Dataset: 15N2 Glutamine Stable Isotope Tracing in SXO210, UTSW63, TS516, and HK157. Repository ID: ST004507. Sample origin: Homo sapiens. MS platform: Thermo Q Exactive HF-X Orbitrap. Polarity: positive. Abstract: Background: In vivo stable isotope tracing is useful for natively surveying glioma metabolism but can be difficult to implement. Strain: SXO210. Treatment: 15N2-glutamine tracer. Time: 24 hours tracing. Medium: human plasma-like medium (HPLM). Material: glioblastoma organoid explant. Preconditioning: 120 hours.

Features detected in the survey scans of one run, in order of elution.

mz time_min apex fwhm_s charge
438.298 3.68 1.9e5 10 -
194.084 3.68 1.8e5 10 -
402.212 3.68 1.8e5 17 -
396.331 3.68 1.8e5 25 -
528.667 3.68 1.6e5 14 -
227.633 3.68 1.5e5 8 -
98.984 3.68 1.5e5 23 -
109.101 3.68 1.2e5 30 -
468.388 3.68 1.0e5 7 -
787.667 3.68 9.7e4 7 -
365.207 3.68 9.2e4 19 -
77.799 3.68 8.7e4 14 -
452.231 3.70 3.6e5 21 -
227.096 3.70 3.1e5 17 -
227.106 3.70 3.0e5 7 -
782.601 3.70 2.6e5 5 -
459.164 3.70 2.1e5 16 -
193.133 3.70 1.8e5 19 -
212.037 3.70 1.6e5 58 -
335.279 3.70 1.4e5 14 -
100.112 3.70 1.2e5 18 -
199.096 3.70 1.2e5 18 -
110.071 3.70 1.2e5 8 -
117.102 3.70 1.2e5 18 -
498.345 3.70 9.5e4 8 -
138.066 3.70 8.8e4 13 -
242.175 3.70 8.3e4 14 -
226.180 3.71 6.2e5 40 -
226.621 3.71 3.5e5 14 -
262.201 3.71 3.0e5 23 -
705.589 3.71 2.9e5 15 -
184.579 3.71 2.6e5 23 -
90.055 3.71 2.3e5 11 -
219.108 3.71 1.8e5 22 -
284.134 3.71 1.7e5 13 -
313.176 3.71 1.7e5 15 -
748.526 3.71 1.4e5 10 -
332.668 3.71 1.3e5 16 -
785.992 3.71 1.3e5 10 -
468.344 3.71 1.3e5 14 -
267.107 3.71 1.1e5 11 -
466.352 3.71 8.6e4 30 -
227.060 3.73 8.5e5 13 2
227.189 3.73 4.6e5 17 -
446.259 3.73 3.2e5 19 -
309.105 3.73 3.1e5 7 -
213.107 3.73 2.5e5 7 -
388.226 3.73 2.3e5 29 -
798.540 3.73 2.3e5 23 -
477.175 3.73 2.0e5 14 -
81.045 3.73 1.9e5 21 -
792.999 3.73 1.8e5 11 -
84.081 3.73 1.7e5 33 -
169.133 3.73 1.6e5 23 -
753.587 3.73 1.4e5 23 -
728.559 3.73 1.0e5 6 -
454.372 3.73 8.5e4 7 -
198.149 3.75 5.1e5 8 -
216.159 3.75 3.6e5 10 -
355.063 3.75 3.5e5 23 -
396.181 3.75 3.1e5 18 -
583.323 3.75 2.8e5 8 1
198.595 3.75 2.7e5 32 -
74.097 3.75 2.5e5 17 -
313.143 3.75 2.0e5 24 -
453.060 3.75 1.9e5 16 -
529.001 3.75 1.6e5 11 -
268.100 3.75 1.6e5 55 -
228.027 3.75 1.4e5 13 -
113.310 3.75 1.3e5 19 -
213.123 3.75 1.2e5 10 -
475.221 3.75 1.0e5 27 -
75.548 3.75 7.5e4 7 -
212.604 3.77 5.4e5 11 2
341.304 3.77 3.9e5 18 -
209.041 3.77 3.7e5 19 -
221.170 3.77 2.8e5 15 -
187.126 3.77 2.3e5 9 -
212.164 3.77 2.2e5 14 -
399.250 3.77 1.7e5 26 -
111.080 3.77 1.4e5 8 -
155.081 3.77 1.4e5 17 -
570.281 3.77 1.3e5 18 -
604.259 3.77 1.3e5 10 -
285.334 3.77 1.3e5 13 -
97.040 3.77 1.1e5 39 -
360.274 3.79 1.4e6 32 1
247.637 3.79 8.7e5 18 -
526.313 3.79 8.6e5 11 1
225.202 3.79 5.3e5 25 -
664.326 3.79 3.4e5 14 1
101.071 3.79 3.3e5 10 -
104.016 3.79 2.4e5 27 -
541.348 3.79 2.1e5 21 -
144.065 3.79 2.1e5 17 -
621.898 3.79 1.9e5 13 -
383.217 3.79 1.7e5 59 -
374.326 3.79 1.7e5 22 -
601.334 3.79 1.4e5 8 -
704.514 3.79 1.3e5 10 -
526.431 3.79 1.2e5 13 -
186.221 3.79 1.2e5 17 -
146.081 3.79 1.2e5 10 -
172.097 3.79 8.4e4 13 -
227.129 3.81 1.6e6 7 -
257.149 3.81 1.0e6 10 -
402.233 3.81 7.7e5 9 -
91.054 3.81 7.2e5 28 -
227.134 3.81 5.5e5 13 2
228.628 3.81 4.3e5 11 -
226.116 3.81 3.7e5 17 -
279.131 3.81 3.5e5 8 -
227.110 3.81 3.0e5 7 -
339.289 3.81 2.3e5 18 -
370.166 3.81 2.0e5 24 -
548.296 3.81 2.0e5 13 -
424.199 3.81 1.9e5 19 -
226.226 3.81 1.5e5 15 -
213.113 3.81 1.3e5 15 -
327.106 3.81 1.3e5 13 -
654.552 3.81 1.3e5 10 -
185.081 3.81 1.2e5 8 -
194.154 3.81 1.2e5 17 -
343.295 3.81 9.7e4 19 -
211.169 3.81 8.9e4 10 -
227.132 3.83 7.9e5 9 2
227.186 3.83 7.2e5 17 2
524.297 3.83 3.1e5 13 1
129.066 3.83 2.2e5 11 -
290.268 3.83 1.8e5 37 -
322.301 3.83 1.8e5 28 -
792.496 3.83 1.8e5 18 -
113.308 3.83 1.6e5 19 -
151.751 3.83 1.5e5 6 -
653.549 3.83 1.2e5 9 -
558.420 3.83 1.2e5 19 -
231.023 3.83 1.1e5 23 -
453.255 3.85 4.9e5 9 -
358.258 3.85 3.0e5 15 -
340.746 3.85 1.9e5 13 -
246.206 3.85 1.8e5 21 -
516.248 3.85 1.8e5 15 -
126.074 3.85 1.6e5 11 -
313.176 3.85 1.3e5 8 -
785.488 3.85 1.3e5 10 2
384.145 3.85 1.1e5 21 -
98.984 3.85 8.6e4 15 -
266.284 3.85 8.6e4 13 -
469.234 3.87 1.1e6 16 1
161.128 3.87 3.3e5 5 -
172.152 3.87 2.0e5 16 -
227.138 3.87 1.8e5 7 -
194.138 3.87 1.7e5 6 -
286.201 3.87 1.4e5 14 -
300.470 3.87 1.3e5 35 -
216.123 3.87 1.1e5 22 -
209.153 3.87 1.0e5 16 -
506.205 3.87 8.4e4 7 -
162.076 3.87 8.1e4 10 -
110.071 3.87 7.7e4 20 -
239.175 3.89 1.3e6 11 1
144.982 3.89 1.2e6 23 -
146.980 3.89 4.7e5 14 -
227.062 3.89 4.1e5 7 -
284.294 3.89 2.8e5 17 -
144.927 3.89 2.5e5 16 -
285.130 3.89 2.3e5 14 -
352.305 3.89 1.6e5 7 -
453.422 3.89 1.4e5 13 -
227.689 3.89 1.3e5 5 -
244.263 3.89 1.3e5 14 -
101.107 3.89 1.3e5 11 -
304.399 3.89 1.2e5 7 -
214.099 3.89 1.2e5 8 -
297.160 3.89 9.9e4 18 -
298.347 3.89 9.7e4 16 -
529.000 3.89 6.7e4 14 -
78.956 3.90 3.1e5 16 -
94.930 3.90 2.3e5 42 -
96.922 3.90 2.3e5 30 -
362.253 3.90 2.2e5 5 -
341.180 3.90 2.1e5 9 -
212.102 3.90 1.3e5 8 -
115.087 3.90 1.2e5 8 -
98.071 3.90 1.1e5 16 -
194.118 3.90 9.5e4 14 -
304.309 3.92 2.6e5 14 -
298.185 3.92 1.5e5 22 -
280.175 3.92 1.1e5 9 -
151.096 3.92 6.6e4 31 -
376.357 3.92 5.6e4 12 -
287.051 3.94 2.3e5 12 -
346.222 3.94 1.8e5 15 -
160.901 3.94 1.6e5 10 -
382.316 3.94 1.1e5 12 -
301.104 3.94 9.2e4 9 -
663.452 3.94 7.3e4 23 -
246.170 3.94 5.2e4 10 -
358.206 3.96 8.6e5 13 -
242.284 3.96 4.2e5 21 1
